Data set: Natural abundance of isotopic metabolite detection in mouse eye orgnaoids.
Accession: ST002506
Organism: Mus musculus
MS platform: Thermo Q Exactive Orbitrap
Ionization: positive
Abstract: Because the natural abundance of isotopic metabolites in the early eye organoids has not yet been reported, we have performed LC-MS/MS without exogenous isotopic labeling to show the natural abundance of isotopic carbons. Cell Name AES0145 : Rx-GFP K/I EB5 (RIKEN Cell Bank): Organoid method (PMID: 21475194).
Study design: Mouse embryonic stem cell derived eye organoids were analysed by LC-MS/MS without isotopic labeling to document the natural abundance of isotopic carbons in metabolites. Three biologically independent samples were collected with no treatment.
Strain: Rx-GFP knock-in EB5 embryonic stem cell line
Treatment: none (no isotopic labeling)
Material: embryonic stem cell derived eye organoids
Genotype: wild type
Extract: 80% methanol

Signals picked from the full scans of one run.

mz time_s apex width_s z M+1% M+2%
108.0839 248 1.9e5 95 - - -
116.0799 248 1.6e5 99 - - -
76.0756 248 1.4e5 104 - - -
90.0823 248 1.3e5 71 - - -
91.0857 248 1.1e5 84 - - -
119.0602 248 7.3e4 57 - - -
204.1127 248 6.5e4 34 - - -
100.1120 248 6.3e4 84 - - -
104.0705 249 6.3e5 99 - - -
140.0816 249 5.6e5 102 - - -
88.0756 249 4.7e5 100 - - -
115.0865 249 3.9e5 99 1 15 -
125.0708 249 2.3e5 99 - - -
115.0960 249 1.9e5 72 - - -
91.0582 249 1.7e5 95 - - -
150.0580 249 1.3e5 99 - - -
154.0859 249 1.3e5 97 - - -
128.1171 249 1.2e5 80 - - -
132.0966 249 1.2e5 51 - - -
233.1492 249 1.2e5 37 - - -
132.1068 249 1.1e5 67 - - -
107.9667 249 9.3e4 61 - - -
160.0969 249 8.6e4 80 - - -
143.1182 249 6.3e4 86 - - -
112.0755 249 6.1e4 87 - - -
133.1050 251 1.0e6 99 - - -
151.0962 251 7.9e5 50 - - -
131.1177 251 7.4e5 99 1 8 -
70.0651 251 5.8e5 97 - - -
186.1485 251 5.2e5 100 - - -
97.0395 251 4.9e5 34 - - -
117.1117 251 4.8e5 72 - - -
227.1750 251 3.8e5 94 - - -
123.0503 251 3.6e5 22 - - -
130.1588 251 3.2e5 30 - - -
298.0961 251 3.1e5 49 - - -
166.0861 251 3.1e5 102 - - -
158.1174 251 2.9e5 102 - - -
113.1072 251 2.8e5 97 - - -
129.1116 251 2.7e5 52 - - -
193.1625 251 2.6e5 34 - - -
145.1333 251 2.6e5 69 - - -
144.1017 251 2.6e5 94 - - -
129.0657 251 2.3e5 99 - - -
134.0809 251 2.3e5 100 - - -
167.1178 251 2.3e5 99 - - -
112.0505 251 1.8e5 41 - - -
147.1124 251 1.6e5 104 - - -
140.1171 251 1.5e5 100 - - -
118.0773 251 1.4e5 100 - - -
148.0878 251 1.4e5 98 - - -
262.2208 251 1.4e5 97 - - -
100.0755 251 1.4e5 92 - - -
206.1384 251 1.3e5 40 - - -
131.0914 251 1.2e5 51 - - -
123.0914 251 1.2e5 77 - - -
141.1020 251 1.2e5 100 - - -
123.9405 251 1.1e5 59 - - -
209.0516 251 1.1e5 54 - - -
111.0916 251 1.1e5 98 - - -
132.0975 251 1.0e5 13 - - -
257.1784 251 1.0e5 32 - - -
132.1307 251 9.7e4 52 - - -
201.1685 251 9.2e4 95 - - -
114.0550 251 9.0e4 97 - - -
195.1129 251 8.6e4 95 - - -
181.1330 251 8.0e4 29 - - -
80.0494 251 7.9e4 92 - - -
172.0964 251 7.3e4 29 - - -
160.1066 251 7.1e4 67 - - -
96.0443 251 6.7e4 94 - - -
123.0470 251 6.6e4 46 - - -
169.1335 251 6.6e4 98 - - -
147.1479 251 6.4e4 69 - - -
130.0649 251 6.3e4 59 - - -
89.0596 251 6.3e4 49 - - -
219.1237 251 6.1e4 52 - - -
180.1127 251 6.0e4 39 - - -
128.0704 253 6.6e5 100 - - -
305.1563 253 4.5e5 44 1 15 -
277.1042 253 4.4e5 45 1 30 -
278.2156 253 3.5e5 90 - - -
321.1302 253 2.7e5 47 1 15 -
247.1662 253 2.0e5 99 - - -
143.1273 253 1.8e5 56 - - -
185.1741 253 1.7e5 46 - - -
365.1561 253 1.6e5 45 - - -
172.1330 253 1.6e5 102 - - -
130.1151 253 1.4e5 64 - - -
142.0861 253 1.2e5 100 - - -
126.0548 253 1.1e5 97 - - -
92.0615 253 1.1e5 92 - - -
168.0251 253 1.1e5 47 - - -
127.1228 253 1.0e5 85 - - -
176.0738 253 6.9e4 27 - - -
118.0601 253 6.1e4 97 - - -
261.1304 254 9.3e5 44 - - -
124.0523 254 3.6e5 52 - - -
168.1229 254 2.1e5 49 - - -
127.0694 254 2.1e5 37 - - -
192.1127 254 8.2e4 45 - - -
185.0587 254 6.3e4 64 - - -
349.1824 256 1.4e5 45 - - -
90.0734 256 8.6e4 99 - - -
139.9144 259 8.7e4 56 - - -
197.0005 259 6.0e4 8 - - -
207.1597 265 4.3e5 44 1 15 -
233.0781 265 3.7e5 55 - - -
262.1338 265 1.2e5 44 - - -
186.0578 265 1.0e5 88 - - -
158.1358 265 7.7e4 98 - - -
133.0687 265 7.2e4 99 - - -
279.0906 266 8.5e5 30 - - -
138.0548 266 6.2e5 29 - - -
206.0920 266 4.4e5 29 1 10 -
69.0448 266 2.7e5 92 - - -
162.0547 266 2.7e5 34 - - -
261.0689 266 1.4e5 30 - - -
147.0844 266 8.9e4 99 - - -
144.1485 266 8.1e4 77 - - -
151.1228 266 6.9e4 100 - - -
102.0548 268 1.7e5 100 - - -
123.0611 268 1.5e5 42 - - -
123.0702 268 7.5e4 29 - - -
133.0873 268 6.0e4 32 - - -
179.1176 270 6.1e4 100 - - -
99.0552 271 9.9e4 100 - - -
280.0942 271 9.4e4 32 - - -
196.0366 271 9.3e4 54 - - -
123.0408 271 8.6e4 15 - - -
139.1228 271 6.5e4 95 - - -
123.0506 273 3.5e5 29 - - -
282.1905 273 2.9e5 45 - - -
114.0619 273 7.7e4 67 - - -
205.1549 273 7.1e4 98 - - -
111.0552 275 8.0e5 72 1 6 -
173.0781 275 6.3e5 50 - - -
170.1167 275 3.0e5 88 - - -
113.0709 275 1.3e5 90 - - -
102.0652 275 1.2e5 98 - - -
189.0520 276 2.6e5 52 - - -
62.0602 276 2.0e5 95 - - -
184.1326 276 1.2e5 97 - - -
82.0480 276 8.8e4 93 - - -
114.0701 276 7.1e4 95 - - -
259.1074 276 6.6e4 17 - - -
123.0624 278 8.2e4 15 - - -
107.1080 280 6.3e4 102 - - -
152.1065 281 1.1e5 100 - - -
303.1198 283 2.1e5 47 - - -
234.1846 283 1.7e5 92 - - -
132.1059 283 9.9e4 56 - - -
225.1697 283 7.0e4 78 - - -
145.0968 283 5.9e4 98 - - -
268.1037 283 5.9e4 119 - - -
102.0912 285 8.8e4 97 - - -
115.0501 285 8.4e4 77 - - -
277.2121 285 5.9e4 57 - - -
123.0508 286 2.3e5 18 - - -
197.1284 286 1.1e5 100 - - -
82.9448 286 6.8e4 37 - - -
131.0913 288 1.0e5 22 - - -
220.1738 290 2.7e5 98 - - -
172.1153 290 1.6e5 99 - - -
207.1617 290 1.5e5 26 - - -
235.1655 290 1.2e5 88 - - -
172.1261 290 1.1e5 71 - - -
133.0874 290 1.1e5 55 - - -
165.1018 290 1.0e5 92 - - -
94.0524 290 9.1e4 93 - - -
141.0655 290 7.3e4 41 - - -
191.0076 290 7.3e4 52 - - -
216.1799 290 6.0e4 7 - - -
347.1397 291 9.7e5 7 - - -
225.1164 291 1.4e5 38 - - -
112.0867 291 8.5e4 52 - - -
166.0973 291 6.7e4 59 - - -
170.0707 293 3.9e5 23 - - -
123.0508 293 1.4e5 25 - - -
127.0864 293 1.3e5 92 - - -
132.0750 295 3.7e5 102 - - -
112.8956 295 3.3e5 8 - - -
96.9217 295 2.9e5 12 - - -
80.9478 295 2.5e5 50 - - -
153.1020 295 2.4e5 100 - - -
201.1324 295 2.1e5 98 - - -
182.1282 295 1.9e5 70 - - -
150.0944 295 1.7e5 71 - - -
197.1386 295 1.6e5 90 - - -
76.0393 295 1.6e5 100 - - -
164.0918 295 1.5e5 92 - - -
115.0631 295 1.3e5 98 - - -
164.0820 295 1.3e5 33 - - -
219.1432 295 1.3e5 68 - - -
175.0337 295 1.2e5 56 - - -
155.1177 295 1.2e5 98 - - -
114.8926 295 9.7e4 32 - - -
263.1969 295 8.6e4 88 - - -
150.0855 295 8.5e4 100 - - -
170.0487 295 7.9e4 12 - - -
168.1127 295 7.5e4 99 - - -
158.0808 295 7.5e4 62 - - -
134.1059 295 6.8e4 98 - - -
199.1537 295 6.7e4 48 - - -
136.0480 295 6.7e4 28 - - -
173.1469 295 6.1e4 40 - - -
164.1204 295 6.0e4 30 - - -
270.2268 295 6.0e4 53 - - -
224.1852 296 1.4e5 97 - - -
220.1645 296 9.8e4 98 - - -
132.0970 296 9.1e4 28 - - -
227.1385 296 7.8e4 112 - - -
132.1289 296 6.9e4 89 - - -
104.1069 300 2.9e5 13 - - -
170.0675 300 2.5e5 45 - - -
97.0759 300 1.2e5 90 - - -
84.0573 300 1.2e5 85 - - -
94.5467 300 8.9e4 60 - - -
110.0600 300 6.6e4 106 - - -
104.9922 301 9.0e5 75 - - -
347.1396 301 3.8e5 7 - - -
132.0654 301 2.5e5 98 - - -
146.0185 301 2.4e5 40 - - -
161.0914 301 9.9e4 94 - - -
114.0703 301 8.7e4 43 - - -
155.0813 301 7.8e4 65 - - -
162.0580 301 6.8e4 45 - - -
85.0759 301 6.7e4 92 - - -
198.1327 301 6.7e4 68 - - -
101.0709 301 5.9e4 38 - - -
61.0398 303 2.5e5 70 - - -
79.0290 303 1.5e5 92 - - -
175.1342 303 1.3e5 90 - - -
199.1449 303 9.0e4 112 - - -
83.0628 303 8.9e4 36 - - -
73.5316 303 7.3e4 25 - - -
202.1173 303 7.2e4 70 - - -
95.0437 305 1.4e5 58 - - -
98.9187 305 9.9e4 94 - - -
120.0655 305 9.3e4 82 - - -
170.0206 308 1.9e5 8 - - -
179.1391 308 1.6e5 70 - - -
139.0863 308 1.4e5 68 - - -
170.1391 308 1.3e5 25 - - -
203.1484 308 1.3e5 71 - - -
235.1744 308 8.2e4 68 - - -
159.1222 308 6.6e4 78 - - -
171.1584 308 5.9e4 104 - - -
79.9896 309 2.6e5 102 - - -
170.0571 309 1.7e5 31 - - -
148.0967 309 1.4e5 46 - - -
132.9871 309 1.4e5 43 - - -
170.1098 309 1.3e5 36 - - -
148.9607 309 1.2e5 35 - - -
194.1286 309 1.1e5 87 - - -
733.5536 309 1.0e5 23 - - -
171.0921 309 1.0e5 28 - - -
176.0914 309 8.9e4 93 - - -
704.5184 309 8.5e4 23 - - -
706.5332 309 8.5e4 43 - - -
179.1015 309 8.1e4 92 - - -
132.0975 309 7.4e4 13 - - -
135.0027 309 7.3e4 28 - - -
171.1309 309 7.3e4 68 - - -
89.0708 309 6.6e4 102 - - -
118.0650 309 6.5e4 46 - - -
259.1284 309 6.5e4 35 - - -
152.0768 309 6.4e4 8 - - -
206.1306 309 6.2e4 28 - - -
131.0993 309 5.9e4 63 - - -
236.1687 311 8.7e5 88 - - -
223.1565 311 7.0e5 71 - - -
159.1126 311 6.7e5 102 - - -
219.1794 311 5.8e5 68 - - -
200.1485 311 5.5e5 92 - - -
222.1532 311 5.4e5 71 - - -
190.1269 311 3.4e5 70 - - -
238.1754 311 2.9e5 70 - - -
205.1638 311 2.8e5 68 - - -
128.0809 311 2.4e5 98 - - -
172.1163 311 1.2e5 30 - - -
132.0841 311 1.1e5 85 - - -
217.1640 311 1.1e5 65 - - -
264.2002 311 9.9e4 85 - - -
211.1543 311 9.6e4 40 - - -
205.1460 311 8.7e4 71 - - -
108.0681 311 8.2e4 90 - - -
211.1436 311 8.2e4 95 - - -
158.0994 311 8.0e4 68 - - -
171.1124 311 7.5e4 98 - - -
173.1102 311 7.5e4 70 - - -
170.1268 311 7.3e4 27 - - -
146.1100 311 7.2e4 98 - - -
182.0923 311 6.4e4 83 - - -
162.1050 311 6.3e4 21 - - -
784.5791 311 6.2e4 21 - - -
248.2053 311 6.0e4 15 - - -
244.1904 311 5.9e4 23 - - -
231.1526 311 5.9e4 11 - - -
95.0603 313 6.3e5 92 - - -
228.1797 313 1.8e5 56 - - -
214.1639 313 1.7e5 50 - - -
131.0912 313 1.4e5 15 - - -
169.1153 313 1.4e5 92 - - -
155.0906 313 1.4e5 92 - - -
161.1287 313 8.7e4 36 - - -
312.1998 313 8.5e4 45 - - -
214.1335 313 8.4e4 73 - - -
241.1741 313 7.4e4 65 - - -
215.1482 313 6.3e4 80 - - -
170.0947 314 2.7e5 33 - - -
170.0644 314 1.9e5 18 - - -
177.1323 314 1.9e5 70 - - -
185.1103 314 7.3e4 61 - - -
84.0443 316 9.8e5 97 - - -
94.0450 316 8.8e5 11 - - -
152.1011 316 5.8e5 102 - - -
103.0865 316 3.2e5 102 - - -
106.0683 316 3.1e5 92 - - -
86.0599 316 2.6e5 100 - - -
170.1073 316 2.0e5 16 - - -
123.0512 316 1.2e5 16 - - -
236.1596 316 7.7e4 61 - - -
143.0811 316 7.6e4 92 - - -
147.0938 316 7.4e4 98 - - -
167.0813 316 7.2e4 87 - - -
166.0978 316 6.5e4 35 - - -
187.1450 316 6.3e4 58 - - -
192.0872 316 6.0e4 67 - - -
170.0335 316 5.9e4 26 - - -
192.1427 318 1.1e6 71 1 12 -
207.1342 318 5.5e5 71 - - -
160.1151 318 5.3e5 92 - - -
136.1062 318 4.3e5 102 - - -
732.5512 318 2.3e5 35 - - -
168.0652 318 1.8e5 30 - - -
183.1126 318 1.8e5 98 - - -
205.1274 318 1.8e5 66 - - -
129.1020 318 1.8e5 100 - - -
191.1394 318 1.7e5 68 - - -
142.0964 318 1.5e5 73 - - -
208.1151 318 1.2e5 65 - - -
185.1294 318 1.2e5 31 - - -
193.1189 318 1.2e5 66 - - -
187.1260 318 1.1e5 66 - - -
177.1234 318 1.1e5 71 - - -
123.0402 318 1.0e5 65 - - -
340.3925 318 8.9e4 26 - - -
218.1582 318 8.0e4 63 - - -
230.1864 318 7.8e4 63 - - -
194.1581 318 7.8e4 26 - - -
231.1622 318 7.7e4 87 - - -
156.1215 318 7.3e4 70 - - -
175.1167 318 6.5e4 80 - - -
158.0807 318 6.4e4 26 - - -
105.0422 319 1.0e6 105 1 5 -
171.0782 319 8.3e5 41 - - -
346.1436 319 6.0e5 15 - - -
120.9661 319 3.3e5 75 - - -
173.1277 319 3.1e5 72 - - -
221.1496 319 2.0e5 61 - - -
208.0748 319 1.9e5 57 - - -
206.1583 319 1.9e5 98 - - -
314.1281 319 1.9e5 18 - - -
67.0417 319 1.8e5 88 - - -
213.1231 319 1.8e5 65 - - -
199.1072 319 1.5e5 71 - - -
758.5651 319 1.4e5 30 - - -
296.1717 319 1.3e5 40 - - -
237.1723 319 1.3e5 56 - - -
123.0598 319 1.3e5 15 - - -
157.0972 319 1.3e5 70 - - -
94.5453 319 1.2e5 61 - - -
215.1676 319 1.1e5 92 - - -
233.1587 319 1.0e5 63 - - -
394.2067 319 9.3e4 25 - - -
150.0547 319 9.3e4 41 - - -
187.1524 319 9.1e4 65 - - -
186.1224 319 9.1e4 70 - - -
151.0864 319 8.9e4 92 - - -
189.1326 319 8.8e4 65 - - -
193.0968 319 8.7e4 50 - - -
176.9916 319 7.8e4 10 - - -
226.2160 319 7.4e4 100 - - -
114.8927 319 7.4e4 8 - - -
181.0968 319 7.3e4 92 - - -
393.2851 319 6.8e4 21 - - -
678.5028 319 6.6e4 18 - - -
160.0971 319 6.3e4 25 - - -
144.9820 319 6.2e4 10 - - -
218.1487 319 6.0e4 55 - - -
112.0867 319 5.9e4 25 - - -
368.4240 321 5.8e5 17 1 25 -
208.0367 321 4.6e5 38 1 11 -
124.0755 321 3.7e5 48 - - -
252.0711 321 2.9e5 20 - - -
312.3618 321 1.9e5 10 - - -
332.3302 321 1.3e5 20 - - -
759.5689 321 1.3e5 10 - - -
184.1802 321 1.3e5 77 - - -
